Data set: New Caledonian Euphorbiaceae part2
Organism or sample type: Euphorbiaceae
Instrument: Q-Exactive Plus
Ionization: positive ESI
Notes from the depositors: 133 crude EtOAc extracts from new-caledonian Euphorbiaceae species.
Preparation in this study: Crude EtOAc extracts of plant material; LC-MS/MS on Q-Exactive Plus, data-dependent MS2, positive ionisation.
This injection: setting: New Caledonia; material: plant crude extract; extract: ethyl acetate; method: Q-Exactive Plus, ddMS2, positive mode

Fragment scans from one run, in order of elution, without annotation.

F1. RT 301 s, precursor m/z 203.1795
(81.0703 303)
(84.9601 363)
(95.0859 545)
(105.0701 394)
(107.0857 322)
(109.1015 404)
(119.0856 499)
(133.1012 381)
(147.1167 774)
(203.1793 999)

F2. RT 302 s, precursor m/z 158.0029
(55.9351 87)
(74.9381 129)
(78.9975 181)
(97.0080 317)
(106.9922 939)
(115.9643 324)
(117.9597 151)
(125.0026 999)
(128.9508 110)
(133.9746 54)

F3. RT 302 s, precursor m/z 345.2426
(93.0703 708)
(95.0860 657)
(107.0858 792)
(109.1014 649)
(119.0855 589)
(121.1012 860)
(133.1014 498)
(135.1170 999)
(145.1013 558)
(267.2113 890)

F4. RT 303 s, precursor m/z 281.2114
(69.0705 307)
(81.0705 423)
(83.0861 232)
(95.0860 312)
(109.1015 280)
(123.1171 267)
(137.1326 301)
(151.1118 199)
(163.1483 183)
(239.2006 999)

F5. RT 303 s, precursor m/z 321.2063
(81.0705 103)
(95.0860 194)
(107.0859 103)
(121.1014 97)
(159.1169 94)
(173.0962 251)
(215.1795 257)
(225.1640 155)
(243.1744 999)
(271.1695 165)

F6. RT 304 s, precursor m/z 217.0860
(129.0699 402)
(131.0856 263)
(141.0698 280)
(157.0110 109)
(157.0647 611)
(159.0804 235)
(169.0646 237)
(187.0753 999)
(199.0753 377)
(217.0859 502)

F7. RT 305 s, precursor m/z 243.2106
(81.0704 211)
(95.0859 291)
(105.0701 177)
(119.0857 337)
(133.1013 192)
(147.1168 260)
(161.1324 268)
(173.1324 239)
(187.1480 306)
(243.2106 999)

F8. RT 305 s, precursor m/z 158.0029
(55.9351 81)
(74.9381 121)
(78.9976 180)
(97.0080 302)
(106.9923 922)
(115.9643 301)
(117.9597 135)
(125.0027 999)
(128.9509 116)
(133.9748 53)

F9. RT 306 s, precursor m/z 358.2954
(56.0502 84)
(60.0451 999)
(67.0549 107)
(69.0705 76)
(74.0606 88)
(81.0704 141)
(95.0859 124)
(102.0553 235)
(262.2527 98)
(280.2634 101)

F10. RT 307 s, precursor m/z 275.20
(81.0704 365)
(93.0704 419)
(95.0859 392)
(105.0703 516)
(107.0859 375)
(119.0857 382)
(133.1012 563)
(145.1014 340)
(147.1168 584)
(275.2005 999)

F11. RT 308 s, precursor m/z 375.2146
(81.0703 11)
(95.0862 12)
(107.0859 9)
(109.1014 10)
(165.0912 14)
(199.1475 12)
(291.9656 11)
(375.2151 999)

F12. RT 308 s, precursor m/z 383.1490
(135.0440 235)
(159.0441 474)
(233.0960 325)
(261.0911 222)
(263.1064 215)
(265.0860 324)
(291.1014 335)
(293.1165 187)
(295.0965 999)
(323.1275 162)
